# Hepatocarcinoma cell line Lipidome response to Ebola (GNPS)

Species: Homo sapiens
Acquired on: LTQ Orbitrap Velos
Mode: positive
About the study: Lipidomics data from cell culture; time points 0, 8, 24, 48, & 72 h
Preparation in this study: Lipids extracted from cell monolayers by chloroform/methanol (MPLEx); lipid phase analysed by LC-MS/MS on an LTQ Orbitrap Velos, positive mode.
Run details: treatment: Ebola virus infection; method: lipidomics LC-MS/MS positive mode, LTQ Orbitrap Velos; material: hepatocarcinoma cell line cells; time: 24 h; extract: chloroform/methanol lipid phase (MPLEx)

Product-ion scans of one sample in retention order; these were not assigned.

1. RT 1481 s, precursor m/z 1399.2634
W below 5%: 1173.1620, 1274.5531. M 5-20%: 1114.1310, 1173.9905, 1187.1725, 1202.1868, 1262.1719, 1275.3732, 1291.0613, 1349.9659, 1364.3132, 1366.2299. S 20-50%: 1099.8927, 1188.1105, 1292.0862. VS above 50% of base peak: 1276.1759.

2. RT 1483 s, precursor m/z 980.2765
W below 5%: 150.8342, 305.2087, 312.6838, 464.3059, 691.4463. M 5-20%: 147.0655, 167.0553, 207.0326, 266.9997, 295.1015, 326.9643, 400.9848. S 20-50%: 239.0948, 285.0099, 344.9767, 415.0379, 429.0874. VS above 50% of base peak: 149.0451, 221.0845, 225.0430, 281.0515, 299.0620, 341.0180, 355.0704, 359.0286.

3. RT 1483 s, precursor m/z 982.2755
M 5-20%: 147.0656, 150.0440, 167.0554, 207.0329, 223.0810, 226.0427, 227.0393, 266.9995, 344.9767, 400.9834, 429.0890, 431.0880. S 20-50%: 222.0854, 239.0952, 282.0519, 283.0487, 285.0099, 300.0627, 301.0594, 342.0182, 343.0167, 356.0714, 357.0680, 360.0292, 361.0264, 415.0370, 416.0370, 417.0354. VS above 50% of base peak: 149.0450, 221.0846, 225.0432, 281.0514, 299.0621, 341.0178, 355.0704, 359.0288.

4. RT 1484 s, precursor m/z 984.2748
M 5-20%: 147.0658, 150.0441, 167.0553, 241.0916, 287.0072, 344.0161, 362.0270, 415.0365, 416.0381. S 20-50%: 151.0417, 222.0854, 223.0809, 226.0434, 227.0397, 239.0954, 282.0519, 283.0487, 285.0099, 300.0629, 301.0593, 341.0182, 342.0188, 343.0161, 356.0709, 358.0686, 359.0297, 360.0299, 361.0263, 417.0358. VS above 50% of base peak: 149.0450, 221.0846, 225.0431, 281.0514, 299.0623, 355.0704, 357.0679.

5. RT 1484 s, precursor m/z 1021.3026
M 5-20%: 933.0228, 978.7764, 1000.7845, 1008.7111. S 20-50%: 524.7598, 529.4413, 605.6921, 616.6233, 652.5466, 661.4420, 701.3866, 749.4165, 778.9914, 833.6636, 847.8693, 853.5219, 875.6956, 888.2250, 919.4683, 960.8047, 976.0867, 977.8479, 979.8121, 982.8796, 986.8826, 990.6154, 992.8045, 993.6276, 999.7833, 1004.0242, 1005.0577, 1007.7383. VS above 50% of base peak: 663.7949, 839.8546, 985.6205, 1003.0513.

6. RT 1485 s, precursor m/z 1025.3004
M 5-20%: 282.9992, 351.3345, 475.3286, 977.9838. S 20-50%: 496.4705, 536.1810, 595.0089, 653.4030, 670.1859, 695.3531, 723.9268, 745.2255, 779.6177, 803.0947, 824.7557, 841.4603, 863.7729, 946.5521, 979.0905, 988.4881, 994.7987, 995.8961, 1000.0744, 1004.9057, 1009.6781, 1011.8237, 1015.8536, 1022.8510. VS above 50% of base peak: 535.0428, 658.9374, 937.2427, 980.9319, 989.9296, 998.0215, 1007.4104, 1016.9375.

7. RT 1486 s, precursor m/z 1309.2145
W below 5%: 1099.1429, 1278.3247. M 5-20%: 1027.1283, 1100.1173, 1114.6584, 1115.3456, 1187.2919, 1203.1827, 1222.0182, 1276.3628, 1292.2434. S 20-50%: 1101.1217, 1188.2042. VS above 50% of base peak: 1189.2103, 1277.2765, 1293.2078.

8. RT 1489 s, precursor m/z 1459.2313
W below 5%: 1159.4674. M 5-20%: 1160.1675, 1174.2272, 1234.1982, 1247.2074, 1351.5851, 1410.2118, 1423.5959, 1426.1432, 1442.1797. S 20-50%: 1248.2009, 1262.1101, 1322.0201, 1335.6095, 1352.3429, 1424.3654. VS above 50% of base peak: 1336.2416.

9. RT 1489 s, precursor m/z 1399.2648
W below 5%: 1101.1028, 1116.0493, 1262.9700, 1292.5035. M 5-20%: 1102.1096, 1176.1732, 1188.2611, 1189.3254, 1204.1597, 1264.1478, 1351.5291, 1368.2029, 1384.2721. S 20-50%: 1190.1488, 1277.1902, 1294.1605, 1352.2775, 1366.0074. VS above 50% of base peak: 1278.1454.

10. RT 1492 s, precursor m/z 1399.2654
W below 5%: 576.6470, 850.6987, 1382.6959. M 5-20%: 1101.1917, 1115.1702, 1175.1603, 1188.3685, 1203.3309, 1263.2072, 1275.2395, 1292.5192, 1351.0790, 1365.2351, 1367.3363, 1383.4049. S 20-50%: 1189.1799, 1276.3613, 1293.2858. VS above 50% of base peak: 1277.2493.

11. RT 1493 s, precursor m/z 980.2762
W below 5%: 460.9472. M 5-20%: 147.0659, 167.0559, 207.0326, 266.9990, 324.9857, 326.9669, 344.9771, 400.9849, 418.9943, 475.0027. S 20-50%: 239.0951, 285.0100, 429.0897. VS above 50% of base peak: 149.0449, 221.0845, 225.0433, 281.0512, 299.0622, 341.0178, 355.0703, 359.0291, 415.0370.

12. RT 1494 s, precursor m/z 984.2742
W below 5%: 268.0770, 416.0558. M 5-20%: 221.0913, 251.1792, 267.0420, 269.1115, 283.9961, 285.0475, 298.9512, 300.0710, 301.0507, 302.1848, 325.9738, 341.0750, 341.9393, 358.2001, 359.0706, 371.0313. S 20-50%: 282.0817, 283.1017, 343.0610, 355.0750, 356.1311, 357.1357, 428.9605, 432.0966, 433.1024, 503.1312, 504.1075, 506.0831, 507.0311, 967.1469. VS above 50% of base peak: 281.0594, 430.1046, 431.0840, 505.0845.

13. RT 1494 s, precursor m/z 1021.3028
S 20-50%: 473.3311, 499.3389, 629.5156, 651.7741, 653.5034, 654.5162, 673.6093, 681.5459, 704.0880, 719.7699, 737.7010, 756.8549, 848.7678, 909.6024, 960.7913, 978.7773, 979.8904, 981.9745, 983.8708, 986.9187, 987.7276, 988.7627, 994.2677, 997.9444, 1003.0239, 1005.9444, 1009.8649. VS above 50% of base peak: 663.8453, 937.0773, 974.8195, 982.8544, 995.7405, 1002.1816, 1003.6310, 1007.7891, 1010.7206.

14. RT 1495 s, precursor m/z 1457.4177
W below 5%: 445.2320, 871.8270, 872.6992, 1052.5269. M 5-20%: 325.1522, 341.1441, 370.8759, 428.6827, 504.3145, 519.2209, 576.9563, 864.6984, 885.6930, 893.5936, 897.8365, 1281.2965, 1405.0718, 1421.3701. S 20-50%: 355.0756, 356.2098, 430.1597, 503.2895, 1369.3083, 1406.6907, 1408.6559. VS above 50% of base peak: 429.2997, 1407.8699, 1422.5034.

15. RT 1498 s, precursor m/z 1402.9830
M 5-20%: 547.4228, 580.5688, 827.6990, 854.6770, 956.2117, 1089.3966, 1103.1985, 1115.3807, 1116.2103, 1117.2906, 1175.9313, 1177.1803, 1178.1027, 1192.2257, 1265.3201, 1266.3115, 1296.3483, 1314.0765, 1343.4741, 1355.0516, 1368.1765, 1369.2480, 1370.0427, 1385.3969, 1386.3041. S 20-50%: 575.6677, 576.5847, 1190.2837, 1191.4001, 1278.3280, 1294.4102, 1295.1910, 1354.1185, 1367.2262. VS above 50% of base peak: 1279.3574, 1280.3895.

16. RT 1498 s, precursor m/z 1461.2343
W below 5%: 597.5364. M 5-20%: 535.1496, 548.6801, 550.5983, 601.7014, 839.7520, 868.7405, 896.9906, 911.7648, 913.9263, 1013.2200, 1179.1417, 1250.3492, 1260.2743, 1273.0363, 1323.2068, 1324.4038, 1338.3770, 1354.8850, 1391.9557, 1402.7173, 1413.4990, 1421.0389, 1443.1199. S 20-50%: 604.5382, 857.8015, 914.8950, 1159.9258, 1412.0519, 1426.3042. VS above 50% of base peak: 575.7292, 576.6661, 885.7834, 886.7448.

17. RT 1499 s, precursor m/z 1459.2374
W below 5%: 899.7123, 1401.8033. M 5-20%: 547.4368, 576.3873, 603.5833, 819.1364, 831.6224, 841.3060, 893.7163, 913.7340, 1013.1975, 1311.9865, 1396.4698, 1410.3926, 1411.4684, 1427.1488, 1442.2629. S 20-50%: 867.5177, 886.2463. VS above 50% of base peak: 575.6005, 885.5579.

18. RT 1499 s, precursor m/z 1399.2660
W below 5%: 110.0807, 499.7083, 510.9047. M 5-20%: 95.0850, 105.9064, 148.0780, 162.1285, 195.0035, 222.1144, 256.9608, 294.1186, 438.2321, 536.9647, 547.4710, 548.4772, 549.4905, 550.4943, 575.5070, 577.5206, 578.5308, 591.8687, 659.9398, 702.0955, 751.3610, 873.3759, 953.7304, 1089.7478, 1113.0967, 1166.2405. VS above 50% of base peak: 274.9695.

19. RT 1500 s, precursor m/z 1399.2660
W below 5%: 1290.6102. M 5-20%: 547.5699, 549.5380, 550.5942, 575.5679, 576.6062, 577.5508, 578.6952, 795.3367, 877.4436, 878.5990, 1100.1022, 1113.2102, 1114.1332, 1173.1102, 1174.1876, 1187.1940, 1260.8539, 1310.3032, 1311.1802, 1366.0928. S 20-50%: 821.6532, 822.5778, 823.5269, 824.5092, 849.5427, 851.5660, 852.5510, 1188.0948, 1262.1569, 1275.1538, 1291.9647, 1350.0228, 1364.2274. VS above 50% of base peak: 850.5895, 1276.1467.

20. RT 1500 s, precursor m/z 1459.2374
W below 5%: 838.6031, 1442.4397. M 5-20%: 583.2402, 1248.1866, 1262.1887, 1334.8359, 1410.1388, 1423.2847, 1424.2660. S 20-50%: 1352.0288. VS above 50% of base peak: 1336.0619.

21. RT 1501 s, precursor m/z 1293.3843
M 5-20%: 285.1328, 326.1210, 343.1025, 357.1317, 358.9494, 361.2171, 373.1100, 415.1195, 444.2689, 503.3149, 519.2724, 1132.1899, 1190.4331, 1236.0144, 1270.6155, 1276.6781, 1277.4789, 1278.3250, 1285.4635. S 20-50%: 281.0890, 325.1256, 341.1934, 342.1103, 356.0958, 372.2531, 430.3844, 431.1632, 446.1826, 447.1400, 504.2679, 505.2560. VS above 50% of base peak: 355.1566, 371.2014, 429.1447, 445.2395, 1206.2440.

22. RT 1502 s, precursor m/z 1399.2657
W below 5%: 824.6102, 852.7236, 1176.3528, 1188.4333, 1263.6080, 1292.6180. M 5-20%: 851.7789, 1102.2771, 1114.4742, 1116.2844, 1174.8452, 1189.3262, 1264.3086, 1276.7001, 1277.3293, 1293.7708, 1352.2269, 1366.2360, 1368.2551, 1384.4093. S 20-50%: 1190.3184, 1294.4459. VS above 50% of base peak: 1278.2559.

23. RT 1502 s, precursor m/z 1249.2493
W below 5%: 967.2694, 1040.1416. M 5-20%: 1041.3239, 1055.1407, 1128.2163, 1142.7760, 1143.5128, 1201.4972. S 20-50%: 1129.3663, 1216.6840, 1233.3184. VS above 50% of base peak: 1217.4688.

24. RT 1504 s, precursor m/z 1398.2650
W below 5%: 805.4729, 831.4932, 1383.7566. M 5-20%: 547.5106, 575.5620, 576.4770, 577.5489, 795.4813, 803.6898, 822.4446, 833.4353, 850.6394, 852.5918, 877.6609, 1011.1035, 1099.1211, 1113.1831, 1173.0919, 1186.4728, 1261.1648, 1290.4244, 1291.2473, 1310.2496, 1349.0234, 1363.1445. S 20-50%: 549.5482, 1187.1149. VS above 50% of base peak: 821.5548, 823.5226, 849.5514, 851.5326, 1275.0731.

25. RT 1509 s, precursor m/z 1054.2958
M 5-20%: 147.0658, 150.0439, 167.0557, 207.0325, 209.0120, 222.0850, 226.0436, 240.0966, 266.9991, 267.9995, 286.0102, 326.9661, 344.9771, 345.9771, 400.9854, 401.9848, 416.0379, 418.9946, 429.0890, 430.0894. S 20-50%: 239.0953, 282.0517, 285.0099, 300.0624, 342.0182, 360.0291, 415.0368. VS above 50% of base peak: 149.0450, 221.0845, 225.0432, 281.0514, 299.0620, 341.0179, 355.0704, 356.0707, 359.0287.

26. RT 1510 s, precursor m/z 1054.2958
W below 5%: 216.1349, 856.3865. M 5-20%: 147.0655, 167.0558, 207.0306, 266.9989, 326.9662, 344.9789, 400.9812, 418.9926, 429.0920. S 20-50%: 239.0957, 285.0098, 359.0292, 415.0373. VS above 50% of base peak: 149.0450, 221.0846, 225.0433, 281.0514, 299.0618, 341.0181, 355.0706.

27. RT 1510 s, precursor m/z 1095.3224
M 5-20%: 420.3672, 680.6099, 728.5598, 841.9940, 856.0934, 907.6762, 927.1650, 1020.2819, 1033.5253, 1042.4902, 1064.8632, 1068.7804, 1079.3544. S 20-50%: 441.4432, 546.5906, 571.4908, 648.7975, 679.6638, 772.2585, 963.5206, 975.9259, 985.1142, 1053.8079, 1054.8031, 1059.8994, 1076.9436, 1084.1561, 1085.7303, 1090.7791. VS above 50% of base peak: 695.3311, 750.2499, 1052.8040, 1057.6726, 1063.7654, 1078.4843, 1081.6965.

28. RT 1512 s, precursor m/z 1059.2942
M 5-20%: 241.0916, 302.0592, 344.0175, 416.0369. S 20-50%: 147.0658, 150.0439, 151.0415, 222.0852, 223.0811, 226.0433, 227.0406, 239.0953, 282.0519, 285.0099, 286.0100, 287.0066, 299.0622, 300.0625, 301.0595, 341.0184, 342.0174, 343.0153, 356.0713, 358.0684, 359.0297, 360.0303, 361.0261, 362.0266, 417.0348. VS above 50% of base peak: 149.0450, 221.0846, 225.0434, 281.0518, 283.0488, 355.0706, 357.0679.

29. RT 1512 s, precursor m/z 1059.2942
M 5-20%: 266.9896, 267.9952, 269.0166, 270.0154, 284.0500, 285.0410, 298.9204, 300.0045, 301.0093, 341.0103, 342.0587, 343.0284, 344.0342, 360.1208, 433.0717, 503.1664, 508.1703, 578.0070, 579.2094, 1042.4440. S 20-50%: 281.0558, 282.0804, 283.0585, 358.0828, 359.0756, 429.1186, 430.1328, 432.0866, 504.1363, 505.1241, 506.1318, 507.1320. VS above 50% of base peak: 355.0765, 356.0786, 357.0905, 431.1328.

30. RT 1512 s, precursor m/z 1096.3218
M 5-20%: 355.0887, 494.2084, 651.1899, 815.4316, 881.6076, 923.9861, 1064.5618. S 20-50%: 356.0624, 436.3899, 449.8592, 549.2426, 635.2636, 641.3658, 840.8355, 854.0427, 907.5918, 921.3708, 934.0677, 985.1162, 998.0341, 1039.8475, 1042.6566, 1048.9299, 1051.5767, 1077.3857, 1080.0907, 1080.8779, 1085.7683, 1089.8612. VS above 50% of base peak: 429.2522, 1056.8040, 1061.7974, 1076.7578, 1087.9622, 1090.6636, 1092.7250.

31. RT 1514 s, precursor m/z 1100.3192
M 5-20%: 255.2103, 355.1915, 489.2050, 633.5267, 984.7836, 998.0748, 1074.6935, 1078.0663, 1084.9220, 1089.7803, 1098.6904. S 20-50%: 283.1783, 298.9946, 414.9842, 422.2431, 577.2448, 637.2439, 783.6088, 839.0504, 852.0237, 878.2509, 939.1907, 987.1874, 1012.3785, 1056.7377, 1069.9136, 1073.9000, 1096.8352. VS above 50% of base peak: 281.0120, 341.0586, 429.1776, 503.0272, 1042.8152, 1081.5295, 1082.7390, 1085.6050.

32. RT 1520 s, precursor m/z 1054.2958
M 5-20%: 147.0659, 167.0561, 207.0312, 222.0848, 226.0437, 240.0946, 266.9979, 286.0100, 326.9717, 344.9775, 345.9786, 400.9864, 401.9854, 416.0372, 418.9937, 429.0870, 640.9797, 673.3583, 882.2356, 938.5800. S 20-50%: 239.0950, 282.0513, 285.0104, 300.0623, 341.0176, 342.0171, 356.0699, 360.0285, 415.0359. VS above 50% of base peak: 149.0450, 221.0845, 225.0432, 281.0511, 299.0622, 355.0703, 359.0293.

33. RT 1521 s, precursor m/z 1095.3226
M 5-20%: 307.2623, 545.3863, 613.4846, 788.6775, 978.4313, 997.7708, 1032.4156, 1044.9452, 1050.3241, 1072.2072, 1075.8538. S 20-50%: 401.0757, 516.5624, 579.8677, 752.0516, 908.9338, 964.7603, 995.9481, 1009.1749, 1053.6688, 1054.5775, 1057.6680, 1062.8168, 1064.5309, 1072.8240, 1079.1221, 1079.8568, 1080.6719, 1086.7706, 1088.7668, 1093.6300. VS above 50% of base peak: 1036.0455, 1052.6311, 1065.7434, 1076.8159, 1087.7365.

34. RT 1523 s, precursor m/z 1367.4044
M 5-20%: 325.0439, 327.1864, 342.1288, 361.1440, 504.2972, 505.1603, 519.2106, 520.2246, 521.2877, 930.1702, 1011.1584, 1084.2850, 1113.4043, 1146.0854, 1173.2841, 1322.6604, 1326.5751, 1330.2614, 1339.7128, 1341.3119. S 20-50%: 356.1167, 357.0615, 373.1502, 430.1674, 431.0898, 446.2079, 447.1741, 503.2210, 1261.3894, 1280.0497, 1367.3989. VS above 50% of base peak: 341.0616, 355.0954, 371.1908, 429.1750, 445.0605.

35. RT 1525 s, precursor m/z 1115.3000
M 5-20%: 147.0654, 167.0556, 207.0324, 209.0118, 222.0839, 223.0796, 226.0437, 240.0958, 267.0001, 283.0490, 286.0112, 343.0171, 344.9770, 400.9860, 402.9835, 417.0331, 429.0914. S 20-50%: 239.0954, 282.0515, 300.0630, 301.0590, 342.0190, 356.0708, 357.0673, 360.0289, 361.0260, 415.0374. VS above 50% of base peak: 149.0450, 221.0846, 225.0431, 281.0519, 285.0101, 299.0623, 341.0183, 355.0708, 359.0292.

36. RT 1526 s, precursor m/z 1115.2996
M 5-20%: 147.0660, 167.0549, 209.0129, 226.0430, 240.0975, 286.0090, 326.9672, 344.9775, 345.9752, 401.9865, 416.0375, 429.0909, 430.0883, 475.0107, 632.6634, 672.8036. S 20-50%: 207.0322, 222.0850, 239.0950, 266.9991, 282.0517, 300.0631, 342.0181, 356.0700, 360.0287, 400.9857, 415.0394. VS above 50% of base peak: 149.0450, 221.0845, 225.0431, 281.0514, 285.0099, 299.0618, 341.0181, 355.0705, 359.0289.

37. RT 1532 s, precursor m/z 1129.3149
M 5-20%: 147.0656, 167.0556, 207.0324, 223.0806, 226.0431, 227.0382, 240.0958, 266.9992, 283.0494, 286.0108, 287.0074, 300.0630, 301.0599, 343.0175, 344.9763, 361.0268, 400.9856, 417.0357, 429.0890. S 20-50%: 222.0853, 239.0952, 282.0519, 285.0099, 342.0187, 356.0713, 357.0677, 360.0293, 415.0374. VS above 50% of base peak: 149.0450, 221.0847, 225.0433, 281.0515, 299.0621, 341.0180, 355.0705, 359.0290.

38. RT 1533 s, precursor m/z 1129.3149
M 5-20%: 147.0660, 150.0444, 167.0564, 207.0333, 209.0124, 222.0848, 226.0437, 240.0977, 266.9996, 267.9954, 286.0104, 326.9666, 327.9604, 344.9772, 400.9844, 401.9907, 416.0399, 418.9986, 429.0944, 430.0874. S 20-50%: 239.0954, 282.0520, 285.0099, 300.0639, 342.0183, 356.0716, 360.0297, 415.0371. VS above 50% of base peak: 149.0450, 221.0847, 225.0434, 281.0514, 299.0621, 341.0186, 355.0704, 359.0284.

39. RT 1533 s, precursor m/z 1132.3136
M 5-20%: 147.0659, 151.0417, 167.0556, 207.0332, 266.9997, 358.0693, 402.9837, 415.0363, 416.0375, 417.0357. S 20-50%: 222.0854, 223.0812, 226.0438, 227.0392, 239.0952, 282.0522, 283.0492, 285.0099, 286.0101, 287.0070, 300.0623, 301.0597, 342.0183, 343.0164, 356.0713, 360.0298, 361.0269. VS above 50% of base peak: 149.0451, 221.0847, 225.0434, 281.0515, 299.0621, 341.0182, 355.0705, 357.0681, 359.0295.

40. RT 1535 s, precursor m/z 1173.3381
M 5-20%: 1073.4811, 1129.6284, 1132.7301, 1139.5625, 1142.6924, 1161.6703, 1166.4559. S 20-50%: 603.6859, 886.7972, 910.0298, 1088.5356, 1114.1490, 1122.1437, 1128.6538, 1130.7461, 1134.0638, 1136.1482, 1140.6479, 1143.6440, 1145.7969, 1146.5651, 1151.6344, 1160.6851, 1162.9668, 1165.7224. VS above 50% of base peak: 897.6851, 1116.0557, 1148.5665, 1154.7004, 1159.7566.
